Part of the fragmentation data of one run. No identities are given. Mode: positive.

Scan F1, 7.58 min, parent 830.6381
184.0734|89.2% 185.0763|6.9% 647.4994|9.6% 689.5858|7.4%
771.4905|13.3% 772.6194|23.3% 799.6669|100.0% 810.5953|4.8%
812.6681|4.2%

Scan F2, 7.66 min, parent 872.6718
184.0732|23.0% 639.5870|4.6% 763.5793|8.5% 814.6333|75.6%
822.6401|100.0%

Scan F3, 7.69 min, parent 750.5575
88.1133|10.5% 580.5377|1.0% 663.4524|0.7% 721.5051|15.8%
748.1476|0.6% 750.5574|100.0%

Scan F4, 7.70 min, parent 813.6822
184.0734|27.9% 185.0758|1.9% 792.6271|12.0% 813.6755|100.0%

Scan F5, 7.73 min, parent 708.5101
495.2648|11.6% 551.3278|18.6% 607.3909|24.6% 663.4520|63.8%
665.5086|5.4% 685.4347|19.7% 686.4385|29.7% 686.5748|7.2%
708.5112|100.0%

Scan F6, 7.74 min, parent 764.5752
102.1278|9.2% 184.0724|16.4% 185.0748|5.0% 439.2014|6.0%
495.2644|21.5% 551.3254|28.7% 579.5314|7.2% 607.3894|40.6%
663.4517|80.5% 685.4296|10.1% 686.4357|10.4% 708.5070|100.0%

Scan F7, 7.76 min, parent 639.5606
340.2872|6.1% 341.2977|4.2% 498.1475|4.2% 557.1613|21.3%
604.5197|16.1% 616.1713|100.0% 622.5267|6.6% 639.5602|21.6%

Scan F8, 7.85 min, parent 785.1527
184.0737|12.9% 641.5836|58.4% 774.6321|9.0% 782.5821|100.0%

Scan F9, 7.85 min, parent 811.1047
184.0722|94.3% 627.5812|5.3% 641.5822|43.0% 751.5756|14.2%
782.5699|100.0% 784.5904|14.8% 785.5865|15.6% 785.6612|4.9%
786.5925|6.3% 808.0099|4.6% 808.5731|4.5%

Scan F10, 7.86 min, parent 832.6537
184.0739|100.0% 649.5162|12.5% 652.6213|8.0% 670.6332|14.7%
691.6008|78.0% 773.5070|12.8% 774.6340|20.5% 795.6658|6.5%
813.6807|92.8%

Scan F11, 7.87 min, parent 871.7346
184.0735|30.9% 790.6279|9.9% 812.5634|7.2% 813.6830|100.0%
848.6493|75.1% 871.7386|12.0%

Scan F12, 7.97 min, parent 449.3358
59.0624|40.1% 301.1406|6.6% 413.2664|100.0% 449.3389|20.2%

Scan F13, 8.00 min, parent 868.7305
184.0738|26.7% 810.6014|37.0% 824.6519|100.0% 868.7299|32.2%

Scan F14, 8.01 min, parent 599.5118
59.0618|12.2% 231.0984|15.9% 383.3307|100.0% 599.5198|15.4%

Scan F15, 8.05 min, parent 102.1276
60.0472|55.8% 60.0832|21.7% 102.1294|100.0%

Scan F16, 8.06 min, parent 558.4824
135.1163|4.7% 143.0145|11.9% 147.1138|4.4% 161.1333|4.7%
279.0920|11.0% 299.2560|6.6% 329.2131|16.5% 369.3514|100.0%
515.4129|51.5% 532.4258|10.5% 541.3906|6.9% 558.4901|10.0%

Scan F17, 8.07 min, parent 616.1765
236.2328|2.4% 252.2687|1.5% 264.2688|21.3% 282.2805|4.4%
369.3514|31.4% 557.1639|8.6% 558.4182|4.1% 558.5511|2.8%
576.5693|31.8% 577.4596|2.9% 577.5952|1.4% 594.4749|1.8%
594.5239|1.7% 594.5809|8.0% 616.1769|100.0%

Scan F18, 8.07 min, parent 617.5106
264.2677|1.5% 369.3522|5.0% 557.1614|6.9% 558.1642|1.9%
576.5710|5.7% 594.5014|0.5% 594.5895|1.0% 615.5355|1.7%
615.5743|0.5% 615.9859|0.8% 617.5098|100.0%

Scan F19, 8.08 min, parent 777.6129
339.2890|100.0% 603.5329|83.6% 621.5430|4.0% 638.5698|16.0%
777.6121|31.6%

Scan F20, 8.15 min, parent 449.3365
59.0624|100.0% 149.0225|30.0% 391.2792|42.5% 413.2633|60.5%
436.3419|34.2% 449.3386|29.9%

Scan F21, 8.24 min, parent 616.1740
553.4590|12.4% 557.1652|11.4% 589.4569|6.3% 589.5289|29.6%
616.1766|100.0%

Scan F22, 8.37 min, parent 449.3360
59.0621|100.0% 149.0232|34.6% 167.0327|7.7% 279.1574|15.9%
391.2822|35.7% 436.3411|43.3% 436.3704|4.8% 449.3398|33.5%

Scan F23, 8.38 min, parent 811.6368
184.0730|71.7% 185.0757|6.7% 670.6196|45.6% 784.5801|13.8%
801.6796|100.0%

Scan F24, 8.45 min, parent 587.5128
59.0627|68.6% 508.5432|99.7% 531.5153|5.5% 531.5397|4.1%
549.4017|4.2% 549.5076|8.3% 549.5738|9.7% 552.4959|4.2%
566.3358|4.2% 566.4163|4.2% 566.4658|4.2% 566.5823|11.7%
566.5988|63.9% 570.3987|11.8% 587.5143|100.0%

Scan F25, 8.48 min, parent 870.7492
184.0735|17.1% 264.2686|28.4% 614.6223|16.8% 616.6373|4.4%
632.6340|45.5% 650.6421|4.3% 671.6321|21.2% 794.6854|96.9%
812.6135|100.0% 812.6934|23.9% 870.7487|52.6%

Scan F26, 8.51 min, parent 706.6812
59.0624|14.7% 264.2695|0.8% 339.2881|7.4% 341.3038|7.5%
605.5487|19.2% 623.5559|1.0% 630.6186|3.2% 640.5836|5.5%
648.6333|1.0% 706.6793|100.0%

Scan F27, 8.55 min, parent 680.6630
59.0619|18.5% 369.3477|1.7% 381.2977|2.1% 383.3132|2.1%
407.3152|2.5% 439.2031|2.5% 495.2675|7.3% 551.3290|7.5%
557.1553|3.0% 575.5000|2.5% 604.5969|2.3% 607.3897|10.4%
616.1747|39.0% 617.1781|4.7% 645.5475|2.6% 645.6008|2.4%
654.6364|4.0% 662.6373|2.5% 663.4523|34.7% 676.2294|3.0%
676.6225|34.8% 680.6641|100.0%

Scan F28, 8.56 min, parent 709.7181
88.1132|10.7% 264.2693|5.0% 579.5341|100.0% 631.6208|16.1%
649.6256|4.8% 680.6684|5.1% 694.5399|12.4% 694.5978|5.7%
709.7169|19.7%

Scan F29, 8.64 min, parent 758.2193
149.0447|0.6% 167.0560|1.1% 184.0725|13.3% 221.0845|1.1%
225.0429|1.0% 239.0944|2.2% 281.0506|2.6% 282.2784|0.6%
285.0078|0.7% 295.1049|0.8% 299.0616|12.7% 341.0180|1.0%
344.9748|0.8% 355.0694|4.5% 359.0280|4.1% 369.3524|3.4%
415.0379|4.4% 429.0884|6.9% 433.0350|0.6% 445.1159|0.8%
503.1050|12.5% 698.6092|0.6% 703.5626|0.9% 722.5059|0.9%
722.6041|1.2% 722.6253|0.6% 739.4076|0.5% 739.5163|0.9%
739.5961|1.0% 739.6304|3.6% 741.5477|0.5% 750.5582|8.1%
750.6386|13.1% 755.7848|0.7% 758.2210|100.0%

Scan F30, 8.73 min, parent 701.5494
333.2044|10.5% 369.3506|7.6% 383.3683|1.4% 672.5593|1.5%
672.6246|13.9% 701.5476|100.0%

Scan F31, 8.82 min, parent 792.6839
88.1127|15.1% 727.5641|11.7% 737.6141|68.6% 792.6802|100.0%

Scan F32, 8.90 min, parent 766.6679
88.1126|5.8% 357.2023|10.2% 725.5466|100.0% 725.6179|4.2%
766.6651|33.2%

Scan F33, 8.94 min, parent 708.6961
59.0626|15.0% 672.6255|100.0% 708.6968|93.6%

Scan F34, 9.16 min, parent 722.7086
59.0628|11.1% 369.3513|28.7% 607.5673|5.8% 686.6432|100.0%
705.4985|4.5% 722.7118|83.2%

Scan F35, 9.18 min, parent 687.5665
268.3008|4.3% 383.3313|100.0% 604.6370|8.6% 605.6217|5.9%
622.6496|22.5% 687.5745|23.7%

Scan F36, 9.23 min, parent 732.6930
343.2243|5.9% 711.5672|100.0% 732.6942|17.7%

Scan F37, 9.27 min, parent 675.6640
360.3505|63.7% 638.5803|6.2% 640.6249|100.0% 641.6915|21.9%
641.9105|8.1% 642.0674|8.0% 642.1078|10.7% 642.2757|27.2%
642.4741|21.7% 642.6650|17.4% 642.8758|10.8% 658.6379|7.3%
675.6624|10.2%

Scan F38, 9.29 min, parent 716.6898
59.0629|41.8% 703.5740|3.2% 703.6968|79.2% 716.6923|100.0%

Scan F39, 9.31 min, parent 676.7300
360.3524|32.5% 361.3560|34.1% 640.6284|8.8% 641.6290|100.0%
642.6920|9.6% 642.9147|4.0% 643.0752|4.6% 643.1133|4.6%
643.2833|13.3% 643.4815|9.3% 643.6716|6.2% 659.6423|6.2%

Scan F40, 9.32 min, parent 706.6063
367.3360|24.7% 369.3509|23.4% 671.5752|5.5% 681.6242|100.0%
706.6086|7.2%

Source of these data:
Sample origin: Mus musculus
Treatment: maternal Western diet plus BPA
Material: plasma
Time: 10 months
Project: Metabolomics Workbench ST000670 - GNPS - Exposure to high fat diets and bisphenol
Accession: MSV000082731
